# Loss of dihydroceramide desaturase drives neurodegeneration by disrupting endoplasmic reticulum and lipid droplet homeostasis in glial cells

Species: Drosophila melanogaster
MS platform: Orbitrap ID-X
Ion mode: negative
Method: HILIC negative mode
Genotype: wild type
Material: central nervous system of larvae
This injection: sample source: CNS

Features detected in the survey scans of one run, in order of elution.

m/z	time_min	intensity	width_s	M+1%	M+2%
144.020	3.60	2.5e3	9	-	-
140.976	3.63	6.6e3	15	-	-
82.030	3.63	3.5e3	11	-	-
307.140	3.63	2.0e3	24	-	-
70.946	3.67	1.8e4	53	-	-
72.943	3.67	1.6e4	51	-	-
87.973	3.67	7.5e3	45	-	-
142.973	3.67	6.0e3	8	-	-
89.970	3.67	5.3e3	13	-	-
70.945	3.67	4.2e3	51	-	-
125.946	3.67	3.1e3	9	-	-
68.996	3.67	2.4e3	17	-	-
108.920	3.67	1.8e3	34	-	-
169.098	3.70	1.3e4	82	-	-
173.009	3.70	1.1e4	13	-	-
123.949	3.70	3.0e3	23	-	-
152.996	3.70	2.4e3	23	-	-
134.061	3.70	2.3e3	88	-	-
135.030	3.73	2.2e4	6	-	-
88.004	3.73	1.5e4	6	-	-
187.098	3.73	1.1e4	9	-	-
131.046	3.73	9.2e3	6	-	-
111.019	3.73	8.3e3	9	-	-
102.020	3.73	8.1e3	75	-	-
155.046	3.73	7.5e3	9	-	-
91.029	3.73	6.7e3	13	-	-
182.057	3.73	4.4e3	6	-	-
228.009	3.73	2.2e3	9	-	-
215.033	3.73	2.2e3	30	-	-
116.035	3.76	2.2e4	26	-	-
208.935	3.76	1.8e4	7	-	-
76.970	3.76	1.5e4	19	-	-
130.085	3.76	1.2e4	7	-	-
141.030	3.76	1.1e4	54	-	-
191.020	3.76	1.1e4	18	-	-
226.013	3.76	8.1e3	11	-	-
170.997	3.76	8.0e3	13	-	-
117.019	3.76	7.5e3	28	-	-
228.990	3.76	7.3e3	6	-	-
132.030	3.76	7.0e3	9	-	-
97.040	3.76	6.7e3	19	-	-
136.051	3.76	6.4e3	15	-	-
148.040	3.76	6.0e3	17	-	-
142.998	3.76	5.8e3	13	-	-
210.932	3.76	5.5e3	7	-	-
132.929	3.76	5.4e3	9	-	-
73.029	3.76	5.1e3	11	-	-
92.022	3.76	4.8e3	11	-	-
125.036	3.76	4.6e3	21	-	-
146.046	3.76	4.5e3	13	-	-
119.035	3.76	3.9e3	26	-	-
116.034	3.76	3.7e3	24	-	-
111.056	3.76	3.7e3	35	-	-
144.056	3.76	3.5e3	13	-	-
153.030	3.76	3.4e3	17	-	-
115.040	3.76	3.1e3	17	-	-
139.051	3.76	3.1e3	11	-	-
178.048	3.76	3.1e3	67	-	-
145.062	3.76	2.9e3	5	-	-
144.030	3.76	2.8e3	15	-	-
71.014	3.76	2.6e3	24	-	-
84.020	3.76	2.6e3	18	-	-
229.072	3.76	2.6e3	46	-	-
134.036	3.76	2.5e3	7	-	-
135.020	3.76	2.5e3	36	-	-
285.271	3.76	2.3e3	28	-	-
123.020	3.76	2.2e3	75	-	-
217.108	3.76	2.1e3	39	-	-
173.046	3.76	2.1e3	20	-	-
94.005	3.76	2.1e3	20	-	-
131.044	3.76	2.0e3	22	-	-
194.057	3.76	1.9e3	11	-	-
155.036	3.76	1.9e3	37	-	-
255.229	3.79	1.6e4	9	-	-
187.061	3.79	1.4e4	7	-	-
126.903	3.79	1.4e4	9	-	-
157.123	3.79	9.7e3	56	-	-
99.009	3.79	7.3e3	18	-	-
88.003	3.79	6.1e3	13	-	-
142.051	3.79	6.0e3	24	-	-
114.056	3.79	5.8e3	13	-	-
125.900	3.79	5.7e3	9	-	-
154.026	3.79	5.0e3	9	-	-
75.009	3.79	5.0e3	32	-	-
129.056	3.79	4.9e3	20	-	-
110.025	3.79	4.8e3	37	-	-
143.071	3.79	4.5e3	17	-	-
102.056	3.79	4.3e3	9	-	-
135.045	3.79	4.1e3	9	-	-
100.985	3.79	3.7e3	7	-	-
94.030	3.79	3.3e3	22	-	-
132.056	3.79	2.9e3	11	-	-
139.015	3.79	2.9e3	9	-	-
158.082	3.79	2.9e3	35	-	-
167.036	3.79	2.8e3	36	-	-
133.052	3.79	2.5e3	67	-	-
99.045	3.79	2.4e3	11	-	-
145.040	3.79	1.9e3	46	-	-
129.019	3.82	2.3e4	50	5	-
112.051	3.82	7.3e3	15	-	-
132.020	3.82	5.7e3	24	-	-
120.057	3.82	5.1e3	13	-	-
283.257	3.82	3.7e3	22	28	-
129.018	3.82	3.3e3	56	-	-
101.061	3.82	3.2e3	7	-	-
99.926	3.82	3.2e3	11	-	-
267.068	3.82	2.8e3	11	-	-
150.056	3.82	2.4e3	20	-	-
103.015	3.82	2.3e3	22	-	-
165.040	3.82	2.3e3	7	-	-
254.016	3.85	2.3e4	20	-	-
135.945	3.85	1.6e4	28	-	-
131.091	3.85	1.4e4	20	-	-
157.052	3.85	1.4e4	11	-	-
114.020	3.85	1.0e4	178	-	-
101.024	3.85	6.1e3	15	-	-
148.051	3.85	3.4e3	15	-	-
112.004	3.85	3.4e3	11	-	-
71.014	3.85	3.2e3	13	-	-
124.040	3.85	3.1e3	28	-	-
129.039	3.85	2.8e3	52	-	-
74.991	3.85	2.2e3	20	-	-
146.036	3.85	2.1e3	41	-	-
146.025	3.85	2.1e3	32	-	-
157.087	3.85	2.1e3	17	-	-
91.029	3.88	1.1e4	7	-	-
100.985	3.88	4.2e3	7	-	-
171.102	3.88	4.0e3	26	-	-
205.072	3.88	4.0e3	9	-	-
142.041	3.88	3.7e3	35	-	-
115.076	3.88	3.2e3	65	-	-
117.046	3.88	2.9e3	11	-	-
159.066	3.88	2.7e3	34	-	-
236.005	3.88	2.6e3	17	-	-
122.025	3.88	2.3e3	50	-	-
104.025	3.88	2.2e3	17	-	-
129.092	3.88	2.2e3	13	-	-
72.993	3.88	2.1e3	30	-	-
92.025	3.91	1.3e4	13	-	-
135.028	3.91	9.4e3	7	-	-
99.019	3.91	7.0e3	18	-	-
87.045	3.91	6.5e3	56	-	-
154.947	3.91	5.8e3	13	-	-
143.107	3.91	4.7e3	11	-	-
139.051	3.91	4.4e3	20	-	-
259.130	3.91	3.5e3	15	-	-
105.046	3.91	3.5e3	17	-	-
91.040	3.91	3.3e3	13	-	-
144.020	3.91	2.9e3	43	-	-
123.056	3.91	2.5e3	22	-	-
144.975	3.91	2.3e3	11	-	-
145.014	3.91	2.0e3	37	-	-
124.051	3.91	1.9e3	71	-	-
191.056	3.91	1.9e3	20	-	-
172.958	3.94	8.1e3	13	-	-
148.040	3.94	7.6e3	18	-	-
96.009	3.94	7.5e3	75	-	-
143.035	3.94	6.7e3	41	-	-
125.036	3.94	6.2e3	28	-	-
109.041	3.94	5.4e3	24	-	-
125.900	3.94	4.8e3	9	-	-
181.052	3.94	4.3e3	37	-	-
158.036	3.94	4.0e3	32	-	-
135.045	3.94	3.8e3	9	-	-
108.020	3.94	3.8e3	20	-	-
146.046	3.94	3.3e3	15	-	-
215.092	3.94	3.2e3	24	-	-
150.056	3.94	2.5e3	19	-	-
156.056	3.94	2.4e3	9	-	-
203.092	3.94	2.4e3	13	-	-
113.024	3.94	2.1e3	30	-	-
126.031	3.94	2.0e3	39	-	-
255.229	3.97	1.6e4	35	-	-
126.903	3.97	1.3e4	19	-	-
283.259	3.97	1.2e4	20	-	-
170.997	3.97	6.1e3	13	-	-
155.046	3.97	5.0e3	41	-	-
137.035	3.97	5.0e3	28	-	-
336.899	3.97	4.7e3	65	-	-
93.035	3.97	4.7e3	20	-	-
129.055	3.97	4.7e3	7	-	-
92.022	3.97	4.1e3	7	-	-
166.051	3.97	4.0e3	20	-	-
339.200	3.97	2.9e3	50	-	-
145.051	3.97	2.6e3	86	-	-
100.040	3.97	2.6e3	32	-	-
86.025	3.97	2.5e3	24	-	-
156.945	3.97	2.3e3	41	-	-
174.956	3.97	2.0e3	24	-	-
166.052	4.01	2.1e4	18	7	23
83.024	4.01	1.2e4	11	-	-
97.040	4.01	6.5e3	13	-	-
173.495	4.01	5.4e3	13	-	-
118.041	4.01	5.0e3	24	-	-
73.029	4.01	4.4e3	22	-	-
148.051	4.01	3.7e3	11	-	-
76.969	4.01	3.5e3	30	-	-
144.056	4.01	3.4e3	13	-	-
253.087	4.01	3.2e3	61	-	-
295.808	4.01	3.1e3	72	-	-
